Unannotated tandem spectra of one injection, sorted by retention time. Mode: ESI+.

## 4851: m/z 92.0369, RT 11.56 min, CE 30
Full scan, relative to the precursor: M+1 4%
[
52.019=100
89.002=79
59.931=28
]

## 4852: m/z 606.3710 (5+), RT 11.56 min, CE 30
[
237.076=100
281.102=39
221.139=30
325.128=23
369.155=15
238.079=13
243.151=11
413.181=9
301.155=9
265.165=8
602.964=8
602.762=7
283.175=6
753.205=6
603.167=5
229.652=5
753.706=5
282.105=5
599.561=5
251.665=5
327.202=4
597.839=4
]

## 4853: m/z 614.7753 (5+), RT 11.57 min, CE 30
[
237.076=100
221.139=32
281.102=28
325.128=17
238.079=13
369.155=12
243.152=11
611.570=10
265.164=10
611.770=8
413.180=7
611.370=7
309.192=6
283.175=6
229.652=5
764.463=5
327.203=5
608.166=5
764.213=4
]

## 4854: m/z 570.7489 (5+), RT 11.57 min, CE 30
[
237.076=100
281.102=56
221.138=51
325.128=40
199.125=38
369.154=26
198.088=19
243.152=19
413.181=16
238.079=12
283.175=12
265.165=11
457.207=9
564.343=9
309.190=8
220.102=8
221.640=8
327.201=8
282.105=8
564.138=8
295.147=7
353.216=7
]

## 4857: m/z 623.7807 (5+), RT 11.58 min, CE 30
[
237.076=100
281.102=44
221.139=39
325.128=28
369.155=19
620.373=17
243.152=13
620.576=12
238.079=12
265.164=11
413.181=10
620.775=8
616.970=8
251.665=7
229.652=7
283.175=7
623.779=7
282.106=7
617.171=7
620.190=6
775.216=6
326.133=6
]

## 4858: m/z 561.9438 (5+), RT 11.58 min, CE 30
[
193.049=100
237.076=87
281.102=63
221.139=54
325.128=47
199.125=31
369.154=28
198.089=22
243.152=16
265.165=16
238.079=14
413.180=14
282.105=12
283.175=12
220.102=11
194.053=10
251.664=9
229.652=8
263.091=8
327.200=7
309.191=7
307.118=7
]

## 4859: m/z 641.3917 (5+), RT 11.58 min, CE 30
[
237.076=100
281.102=36
221.139=31
325.128=23
637.986=21
638.186=16
369.155=15
238.079=13
641.389=11
243.152=11
637.790=8
638.387=7
229.651=7
413.180=6
283.175=6
265.164=6
282.105=6
251.665=5
797.479=5
327.201=5
263.091=5
309.192=4
]

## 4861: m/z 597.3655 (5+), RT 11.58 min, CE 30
[
237.076=100
281.102=43
221.139=36
325.129=29
369.155=19
238.079=15
243.152=11
265.164=10
413.181=9
283.175=8
282.106=7
251.664=6
593.957=5
326.132=5
221.640=5
273.678=5
590.757=5
309.192=5
353.216=5
229.652=5
263.092=5
457.205=5
]

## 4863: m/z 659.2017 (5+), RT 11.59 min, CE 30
[
237.076=100
281.102=36
325.128=25
655.798=22
369.154=17
659.200=15
655.600=15
243.151=14
655.995=14
238.079=13
265.164=12
655.397=11
283.175=8
413.180=7
251.665=7
273.678=6
309.191=6
353.219=6
327.200=6
282.105=6
243.653=5
656.198=5
]

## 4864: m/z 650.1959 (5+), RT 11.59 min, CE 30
[
237.076=100
281.102=49
325.128=35
369.155=20
646.790=18
646.991=17
238.079=13
265.165=12
243.151=12
413.180=10
646.594=9
650.199=9
643.386=8
282.105=8
647.192=7
283.175=7
251.664=7
307.118=6
229.652=6
326.132=6
309.191=5
263.091=5
]

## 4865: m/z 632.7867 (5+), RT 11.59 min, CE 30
[
237.076=100
281.102=46
221.139=37
325.129=32
369.155=19
243.152=15
629.381=15
238.079=12
265.164=11
629.182=10
413.180=10
229.652=8
283.175=8
629.580=8
632.789=7
625.776=7
273.678=7
755.858=7
625.977=7
251.664=6
282.106=6
309.191=6
]

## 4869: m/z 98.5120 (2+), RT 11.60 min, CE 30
[
81.070=100
87.004=34
79.055=27
113.964=26
72.938=21
57.935=18
131.974=16
55.055=12
90.948=9
70.065=9
71.050=9
116.972=9
121.089=8
184.662=8
98.512=8
70.805=7
53.039=7
86.792=7
128.497=7
96.009=6
171.576=6
97.009=6
]

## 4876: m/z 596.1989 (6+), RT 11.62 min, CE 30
[
429.118=100
385.092=69
561.197=33
579.208=25
281.102=14
430.122=10
369.155=10
473.145=10
325.128=9
386.096=6
517.171=4
]

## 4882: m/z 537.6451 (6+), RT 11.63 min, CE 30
[
281.102=100
237.076=83
325.129=83
221.139=74
369.155=58
413.181=31
243.152=30
531.970=28
361.684=20
265.165=20
532.306=20
283.176=18
317.657=15
295.147=15
326.131=15
339.672=15
263.091=14
251.665=13
383.697=13
282.106=13
229.652=12
370.159=12
]

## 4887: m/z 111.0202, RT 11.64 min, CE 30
[
67.835=100
97.428=31
97.421=24
82.814=10
]

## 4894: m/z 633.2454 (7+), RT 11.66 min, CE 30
[
325.129=100
369.155=58
413.181=30
309.191=26
327.201=21
353.218=18
457.207=18
326.132=18
307.118=18
371.228=16
323.112=15
397.244=15
459.281=12
415.254=12
679.417=12
723.446=11
367.139=11
767.469=11
503.307=10
740.462=10
696.437=10
591.361=10
]

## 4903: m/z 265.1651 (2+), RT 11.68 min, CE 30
[
193.049=100
139.075=74
69.158=67
73.029=60
89.060=42
107.085=38
97.423=38
81.070=34
153.091=30
67.055=30
95.085=30
179.382=26
116.978=24
130.461=24
149.024=22
69.590=20
]

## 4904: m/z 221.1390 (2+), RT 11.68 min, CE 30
[
68.954=100
111.080=85
203.143=77
193.159=72
185.132=69
175.148=67
107.085=57
95.085=54
119.086=51
161.133=51
137.096=50
97.423=42
133.101=41
153.091=40
93.070=39
147.117=39
399.604=39
165.091=38
121.065=36
123.080=36
105.070=35
97.428=35
]

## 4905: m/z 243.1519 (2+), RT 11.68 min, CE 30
[
68.830=100
97.425=65
73.029=38
437.521=27
65.706=24
]

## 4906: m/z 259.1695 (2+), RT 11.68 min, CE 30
[
85.029=100
57.070=45
88.039=36
144.567=27
162.112=26
71.086=23
60.081=23
69.070=23
81.070=18
55.055=17
447.253=16
144.101=16
461.267=15
95.085=14
151.574=13
68.262=13
83.086=11
430.299=10
87.026=9
86.990=9
109.101=9
227.653=8
]

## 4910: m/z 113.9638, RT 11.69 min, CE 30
[
71.382=100
82.738=87
]

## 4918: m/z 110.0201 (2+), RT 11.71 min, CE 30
[
65.592=100
77.315=96
81.861=95
83.323=94
67.922=86
52.900=84
]

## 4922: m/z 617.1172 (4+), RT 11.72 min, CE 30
[
177.112=100
193.050=81
237.076=66
281.102=59
221.138=49
325.129=40
199.125=30
369.155=29
176.076=24
198.089=20
243.152=16
612.859=16
175.096=13
413.180=13
283.175=11
238.079=11
229.652=10
190.120=9
205.107=9
307.117=9
194.053=9
613.110=9
]

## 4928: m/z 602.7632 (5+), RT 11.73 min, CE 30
[
281.102=100
237.076=95
221.139=88
325.128=69
479.122=64
369.155=41
406.093=36
480.128=35
243.151=27
265.164=27
283.176=23
599.557=22
413.180=22
220.103=21
282.106=19
599.757=17
263.091=16
221.640=14
457.205=13
749.199=13
229.652=13
251.665=13
]

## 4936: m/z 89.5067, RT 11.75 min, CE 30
[
87.004=100
72.938=30
77.999=6
55.935=6
88.004=5
]

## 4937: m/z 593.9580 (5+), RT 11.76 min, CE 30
[
281.102=100
221.138=92
325.129=75
237.076=72
369.155=42
243.151=33
413.180=25
265.165=21
283.174=18
282.106=17
229.652=14
307.117=14
221.640=13
205.108=12
238.079=11
263.092=11
323.113=11
327.202=11
309.191=10
353.217=10
219.066=10
220.102=10
]

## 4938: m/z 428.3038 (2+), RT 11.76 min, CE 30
[
89.060=100
117.091=54
133.086=53
110.036=34
193.050=31
68.098=28
447.272=26
177.112=24
87.044=22
73.029=18
411.288=15
470.290=15
385.092=14
149.023=14
237.075=14
97.423=12
664.445=12
175.133=11
606.408=10
80.055=9
88.023=9
341.065=8
]

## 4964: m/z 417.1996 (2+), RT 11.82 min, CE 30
[
206.057=100
325.128=22
206.559=21
184.044=17
89.060=17
303.115=12
325.630=8
385.094=8
429.118=6
399.327=6
133.086=6
333.642=6
68.081=5
193.050=5
68.085=4
303.618=4
195.122=4
]

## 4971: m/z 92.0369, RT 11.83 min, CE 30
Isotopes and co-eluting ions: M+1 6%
[
52.019=100
89.002=42
69.089=26
60.003=12
]

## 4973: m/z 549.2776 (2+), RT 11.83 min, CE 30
[
193.050=100
89.060=62
110.036=56
237.076=50
133.086=36
149.023=36
429.118=34
385.092=33
206.058=23
435.738=19
87.044=12
177.112=12
427.225=12
531.759=10
88.023=10
888.479=8
194.053=8
281.102=8
184.044=7
436.240=6
325.128=6
430.122=6
]

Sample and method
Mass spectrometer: Thermo Scientific Q Exactive Plus
